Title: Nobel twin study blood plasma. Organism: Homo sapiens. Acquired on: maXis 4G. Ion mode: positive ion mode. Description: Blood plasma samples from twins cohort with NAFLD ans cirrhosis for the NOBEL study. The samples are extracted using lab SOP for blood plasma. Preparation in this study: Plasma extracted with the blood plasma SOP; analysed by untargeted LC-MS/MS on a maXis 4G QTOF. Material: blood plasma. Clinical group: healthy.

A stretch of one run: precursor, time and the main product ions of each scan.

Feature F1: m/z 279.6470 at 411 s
major: m/z 240.1024; 184.0734; 86.0955; 112.9920; 124.9996; 104.1051; 109.1010; 136.9301
minor: m/z 158.0383; 240.0310; 166.0631; 223.1359; 118.9214; 180.9590; 139.0338; 83.0868; 243.1327; 123.0820; 162.9462; 213.9556; 222.0220; 169.0404

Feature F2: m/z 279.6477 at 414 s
major: m/z 240.0998; 184.0745; 136.9298; 118.9201; 180.9556; 112.9924; 124.9952
minor: m/z 131.0031; 86.0973; 85.0636; 95.0804; 181.0243; 241.1024; 190.0751; 258.0469; 107.0870; 239.8796; 149.0177; 154.9974; 109.1053; 111.1159; 223.1420

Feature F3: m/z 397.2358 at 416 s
major: m/z 397.2364
minor: m/z 395.2292; 331.2752; 161.1329; 173.1342; 149.1299; 381.3111; 206.1666; 341.2417; 343.1920; 123.1172; 119.0840; 147.1177; 159.1248; 237.1830; 95.0864; 365.1411; 148.1199; 159.0981; 395.1871; 81.0368; 84.0804

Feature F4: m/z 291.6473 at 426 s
major: m/z 104.1077; 184.0745; 136.9308; 240.1050; 112.9917; 283.1518; 86.0950; 180.9575; 131.0027; 81.0721; 181.0270; 216.9724; 158.0488; 169.0049; 289.3363; 227.0583
minor: m/z 139.0286; 186.0827; 176.1528; 123.1196; 178.9397; 192.9556

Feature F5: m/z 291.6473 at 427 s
major: m/z 240.1009; 104.1015; 184.0732; 185.0545; 278.1668; 81.0692; 137.1340; 283.1455; 201.0384; 253.0998; 234.1839; 258.0365; 223.0586; 181.0111; 235.1211; 84.0798; 233.9236; 231.0709; 254.8687; 112.9909; 173.1446; 255.1335

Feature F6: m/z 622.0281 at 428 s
major: m/z 622.0257; 361.2766
minor: m/z 540.0078; 269.2293; 189.1613; 363.2847; 93.0732; 133.1024; 184.0779; 119.0826; 413.9791; 415.9686; 163.1506; 619.2646; 362.2725; 477.9868; 173.0208; 250.9127; 123.0791; 558.0192; 393.9730; 517.3100

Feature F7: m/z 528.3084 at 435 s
major: m/z 528.3140; 387.2918; 510.2980; 104.1072; 184.0728; 388.2937; 109.0989; 136.9289; 356.2906; 121.1003
minor: m/z 525.2977; 173.0259; 210.9665; 145.1013; 526.2914; 410.0826; 314.2627; 140.0687; 117.0723; 497.7945; 223.1502; 257.1932

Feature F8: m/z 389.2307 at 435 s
major: m/z 389.2326
minor: m/z 331.1892; 163.0774; 184.0771; 185.0274; 284.1790; 185.1286; 165.0913; 109.0996; 139.0534; 143.0890; 345.2201; 135.0823; 246.0380; 363.2184; 349.2040; 387.2528; 237.1660; 303.0735; 305.3088; 368.2113; 167.0704

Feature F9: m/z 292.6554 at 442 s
major: m/z 184.0725; 240.0984; 104.1064; 118.9213; 112.9907; 124.9981; 228.9772; 162.9454; 192.9588; 86.0984; 136.9316; 154.9390; 210.9660; 180.9601; 284.1509
minor: m/z 254.1149; 93.0715; 158.0369; 166.0654; 167.0448; 95.0864; 123.1197

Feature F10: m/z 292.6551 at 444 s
major: m/z 184.0741; 104.1034; 118.9202; 136.9363; 240.1017; 86.0958; 125.0035; 135.0790; 162.9456; 217.1945; 97.1028; 149.0255; 166.9859; 166.0611; 291.1118; 244.1035; 198.9661; 249.2201; 213.9172; 237.1671; 274.9840
minor: m/z 244.0276

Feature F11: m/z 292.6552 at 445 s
major: m/z 93.0698; 166.0619; 198.9705; 184.0777; 104.1067; 124.9980; 228.9817; 141.0694; 118.9199; 240.1007; 229.9908; 277.2069; 239.1481; 240.0778; 246.9961; 83.0856; 144.9941; 202.9793; 281.1526; 97.0987; 130.9983; 149.1320

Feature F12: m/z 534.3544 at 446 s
major: m/z 184.0738; 534.3604; 104.1079; 124.9995
minor: m/z 516.3507; 459.2371; 146.9842; 532.3350; 104.0887; 522.3348; 531.3622; 529.3777; 86.0974; 105.1089; 166.0695; 95.0877; 237.1246; 235.1694; 457.2930; 420.1879; 493.2980; 303.0205

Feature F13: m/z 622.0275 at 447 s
major: m/z 622.0291
minor: m/z 361.2711; 227.9261; 441.2447; 540.0020; 365.2061; 363.2883; 477.9855; 475.9976; 393.9700; 104.1066; 413.9801; 155.0109; 268.9208; 179.0668; 482.2711; 559.1152; 106.0488; 247.9332; 276.0560; 145.1018; 153.0027

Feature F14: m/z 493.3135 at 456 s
major: m/z 493.3143; 184.0737; 104.1064
minor: m/z 124.9996; 185.0762; 86.0975; 478.3289

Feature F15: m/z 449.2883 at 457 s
major: m/z 449.2896; 429.3351; 401.3426; 447.3505
minor: m/z 430.3363; 184.0752; 402.3372; 134.1045; 411.3341; 95.0847; 151.1103; 349.7157; 378.1942; 387.3340; 412.3326; 173.1276; 356.6819; 355.0388; 142.0771; 219.1600; 291.1718; 447.2583

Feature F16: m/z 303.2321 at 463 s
major: m/z 303.2354; 175.1479; 290.1634; 109.1042; 228.9839; 184.0731; 147.1151; 95.0853; 129.0703; 145.1000
minor: m/z 157.0993; 285.2294; 105.0747; 81.0722; 104.1031; 237.1838; 112.9916; 269.1515; 246.1526; 258.0439; 261.1920; 143.0847

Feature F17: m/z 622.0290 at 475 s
major: m/z 622.0312; 184.0738; 301.1467
minor: m/z 540.0022; 104.1041; 349.2272; 283.0195; 414.9734; 267.9423; 413.9796; 125.0027; 341.3045; 345.2390; 558.0137; 455.9820; 163.1578; 331.9592; 336.9583; 373.2282; 423.1835; 190.9736; 437.3383

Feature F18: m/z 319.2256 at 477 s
major: m/z 319.2244
minor: m/z 142.9984; 317.2036; 317.2440; 133.0844; 282.1653; 171.0356; 91.0584; 183.1080; 175.1479; 302.2469; 192.9107; 111.0785; 306.1985; 123.1169; 258.2072; 283.2438; 225.0360; 235.0562; 81.0329; 124.0870; 195.0485

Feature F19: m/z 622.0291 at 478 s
major: m/z 622.0331; 620.3747; 184.0718
minor: m/z 540.0038; 104.1057; 619.3920; 248.9166; 619.4283; 561.2905; 455.9868; 227.9929; 267.9491; 580.3577; 620.4285; 601.8022; 539.9634; 191.1427; 254.9341; 140.9725; 202.9158; 225.1114; 575.4080

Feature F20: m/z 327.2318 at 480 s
major: m/z 327.2343; 145.1002; 117.0682
minor: m/z 213.1637; 267.2210; 268.2119; 293.1891; 159.1196; 183.1164; 94.0719; 130.0812; 139.8871; 205.1265; 144.0367; 235.0435; 199.1591; 304.8636; 98.0961; 169.0969; 273.1839; 97.1033; 129.0686

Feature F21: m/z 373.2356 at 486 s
major: m/z 373.2378
minor: m/z 353.1818; 357.2407; 371.2881; 358.2527; 187.0190; 371.2395; 181.0278; 331.3002; 141.0927; 226.9246; 173.1255; 356.3146; 153.0699; 357.3141; 156.0712; 265.1583; 347.2464; 95.0864; 288.1925; 294.1779; 77.0042

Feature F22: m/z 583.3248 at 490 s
major: m/z 341.3034; 155.0098; 184.0724; 524.3713; 342.3109; 583.3201; 580.4061; 565.3082; 421.2789; 429.3276; 267.2657
minor: m/z 185.0780; 86.0957; 118.9190; 337.2416; 105.1096; 124.9988; 566.3107; 98.9841; 581.3490; 422.2757; 562.4258

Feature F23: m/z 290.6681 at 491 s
major: m/z 95.0835; 118.9196; 167.0380; 107.0529; 124.9969; 85.1001; 274.0052; 158.0371; 242.9843; 214.1632; 86.0970; 272.9872; 238.0007; 104.1040; 129.0676; 149.1294; 78.9730; 102.0913; 159.1182; 184.0715; 259.1929; 265.1344

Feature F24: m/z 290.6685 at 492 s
major: m/z 167.0462; 258.0067; 159.0542; 104.1074; 240.1012; 158.9391; 272.9881; 162.9476; 256.0202; 102.0914; 214.9374; 95.0885; 143.0050; 196.9253; 174.0351; 107.0831; 172.0886; 217.2026; 258.8783; 274.0280; 81.0695; 231.9261

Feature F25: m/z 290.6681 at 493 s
major: m/z 104.1078; 240.1030; 149.0122; 258.0397; 136.9328; 231.0892; 256.0268; 258.0031; 252.9619; 282.1631; 238.1394; 272.9732; 252.1309; 112.9889; 151.1096; 109.1033; 149.1308; 217.1285; 145.9758; 217.0381; 270.0142; 133.1029

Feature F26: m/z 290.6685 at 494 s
major: m/z 109.1008; 121.0975; 267.2702; 272.9850; 184.0713; 228.9781; 165.0226; 139.8177; 133.0994; 226.0080; 258.0069; 124.0844; 137.1356; 119.0838; 181.0239; 136.9319; 217.1903; 259.2043; 95.0847; 265.1286; 85.1028; 133.0651

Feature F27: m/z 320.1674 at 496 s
major: m/z 265.1793; 300.1797; 298.1493; 184.0764; 83.0766; 227.1850; 204.0573; 272.9922; 311.1637; 228.1423; 192.9556; 169.1209; 120.0903; 157.1005; 276.2003; 107.0866; 301.2548; 97.1008; 273.1438; 274.8728; 318.1724; 81.0690

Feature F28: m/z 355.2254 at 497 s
major: m/z 355.2241
minor: m/z 81.0694; 107.0857; 330.1529; 353.2102; 246.1381; 194.9855; 95.0855; 145.0547; 116.0582; 177.1222; 179.1112; 188.1541; 111.0778; 337.2408; 193.1227; 213.1248; 284.1540; 347.1439; 123.0749; 147.1151; 195.1194

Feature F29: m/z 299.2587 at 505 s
major: m/z 299.2613; 97.0988; 281.2438; 179.1405; 206.9270; 135.1183; 280.2327; 155.1467; 101.0966; 152.1571; 191.0925; 99.0831; 118.1174; 99.0701; 259.8992
minor: m/z 164.0765; 102.0654; 187.9819; 223.1702; 95.0501; 123.1124; 279.2448

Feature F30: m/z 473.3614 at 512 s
major: m/z 471.3226; 437.3389; 377.2712; 455.3550; 80.9494; 184.0685; 173.1283; 459.3490; 452.7698; 438.3576; 274.8413; 225.1638; 427.3593; 86.0956; 306.1185; 109.1023; 359.2603; 361.2383; 348.2552; 133.0634; 298.1937; 139.0742
